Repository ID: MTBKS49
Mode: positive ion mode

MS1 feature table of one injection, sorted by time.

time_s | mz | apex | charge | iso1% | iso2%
327 | 871.305 | 7.5e1 | - | - | -
328 | 149.930 | 7.0e1 | - | - | -
328 | 225.144 | 6.5e1 | - | - | -
331 | 117.958 | 1.6e2 | - | - | -
332 | 130.062 | 9.2e1 | - | - | -
332 | 457.195 | 7.0e1 | - | - | -
335 | 843.308 | 5.9e1 | - | - | -
336 | 182.958 | 5.8e1 | - | - | -
336 | 140.993 | 6.7e1 | - | - | -
337 | 186.973 | 7.0e1 | - | - | -
337 | 601.249 | 6.3e1 | 1 | 44 | -
338 | 207.152 | 6.7e1 | - | - | -
338 | 229.135 | 5.9e1 | - | - | -
339 | 603.264 | 2.1e2 | - | - | -
339 | 551.117 | 6.2e1 | - | - | -
342 | 369.109 | 1.5e2 | 1 | 20 | -
343 | 186.972 | 9.1e1 | - | - | -
343 | 809.309 | 6.5e1 | 1 | 56 | -
344 | 145.952 | 9.5e1 | - | - | -
344 | 809.297 | 6.4e1 | 1 | 57 | -
346 | 158.958 | 1.2e2 | - | - | -
346 | 154.964 | 7.4e1 | - | - | -
348 | 171.144 | 5.8e1 | - | - | -
349 | 299.944 | 6.2e1 | - | - | -
349 | 293.968 | 7.7e1 | - | - | -
349 | 299.939 | 6.6e1 | - | - | -
349 | 241.192 | 6.5e1 | - | - | -
350 | 128.051 | 9.8e1 | 1 | 13 | -
352 | 145.950 | 7.7e1 | - | - | -
353 | 141.955 | 8.9e1 | - | - | -
354 | 736.296 | 8.5e1 | 1 | 47 | -
355 | 547.134 | 5.4e1 | 1 | 40 | -
355 | 1237.009 | 6.2e1 | - | - | -
356 | 635.254 | 1.5e2 | 1 | 34 | -
356 | 182.959 | 6.0e1 | - | - | -
357 | 177.050 | 5.6e1 | - | - | -
358 | 337.096 | 2.0e2 | 1 | 27 | -
358 | 218.098 | 1.3e2 | 1 | 24 | -
358 | 489.129 | 8.0e1 | - | - | -
358 | 552.019 | 5.4e1 | - | - | -
359 | 398.154 | 2.0e2 | - | - | -
359 | 454.074 | 1.9e2 | 1 | 29 | 56
359 | 488.116 | 1.5e2 | - | - | -
359 | 459.114 | 1.3e2 | - | - | -
359 | 202.121 | 1.2e2 | - | - | -
359 | 545.044 | 1.1e2 | - | - | -
359 | 292.024 | 1.1e2 | - | - | -
359 | 451.067 | 1.1e2 | 1 | 32 | -
359 | 532.028 | 9.6e1 | - | - | -
359 | 538.027 | 9.4e1 | - | - | -
359 | 138.124 | 7.5e1 | - | - | -
359 | 414.148 | 6.6e1 | - | - | -
359 | 294.023 | 6.4e1 | - | - | -
359 | 550.027 | 1.1e2 | - | - | -
359 | 252.102 | 8.5e1 | - | - | -
360 | 827.318 | 5.9e1 | - | - | -
362 | 186.969 | 9.0e1 | - | - | -
365 | 371.083 | 7.5e1 | - | - | -
365 | 599.114 | 6.0e1 | 1 | 34 | -
365 | 182.958 | 5.6e1 | - | - | -
366 | 125.962 | 6.6e1 | - | - | -
366 | 143.957 | 2.1e2 | - | - | -
369 | 575.161 | 7.3e1 | - | - | -
369 | 140.992 | 8.5e1 | - | - | -
371 | 599.118 | 5.7e1 | - | - | -
371 | 177.051 | 6.1e1 | - | - | -
373 | 139.984 | 7.0e1 | - | - | -
374 | 342.254 | 2.1e2 | - | - | -
375 | 140.987 | 9.9e1 | - | - | -
375 | 139.987 | 5.7e1 | - | - | -
377 | 677.264 | 7.2e1 | - | - | -
379 | 179.103 | 1.0e2 | - | - | -
379 | 161.093 | 9.7e1 | - | - | -
379 | 231.970 | 8.1e1 | - | - | -
379 | 163.108 | 7.2e1 | 1 | 10 | -
379 | 507.165 | 5.4e1 | - | - | -
380 | 421.173 | 7.3e1 | - | - | -
380 | 410.976 | 6.2e1 | - | - | -
380 | 599.109 | 1.6e2 | 1 | 33 | 59
380 | 191.139 | 1.3e2 | - | - | -
380 | 408.978 | 1.2e2 | - | - | -
380 | 631.263 | 1.1e2 | - | - | -
380 | 182.956 | 5.7e1 | - | - | -
381 | 186.969 | 9.2e1 | - | - | -
382 | 693.263 | 1.2e2 | 1 | 51 | -
382 | 158.959 | 1.1e2 | - | - | -
383 | 154.964 | 7.8e1 | - | - | -
384 | 545.205 | 5.7e1 | - | - | -
388 | 141.955 | 8.3e1 | - | - | -
390 | 191.138 | 8.3e1 | - | - | -
393 | 145.952 | 1.0e2 | - | - | -
393 | 137.962 | 6.9e1 | - | - | -
394 | 397.031 | 2.1e2 | - | - | -
398 | 663.248 | 9.3e1 | - | - | -
399 | 177.050 | 5.9e1 | - | - | -
400 | 647.255 | 6.5e1 | - | - | -
400 | 493.073 | 1.3e2 | - | - | -
400 | 140.949 | 1.1e2 | - | - | -
400 | 186.977 | 6.2e1 | - | - | -
401 | 495.069 | 5.7e1 | - | - | -
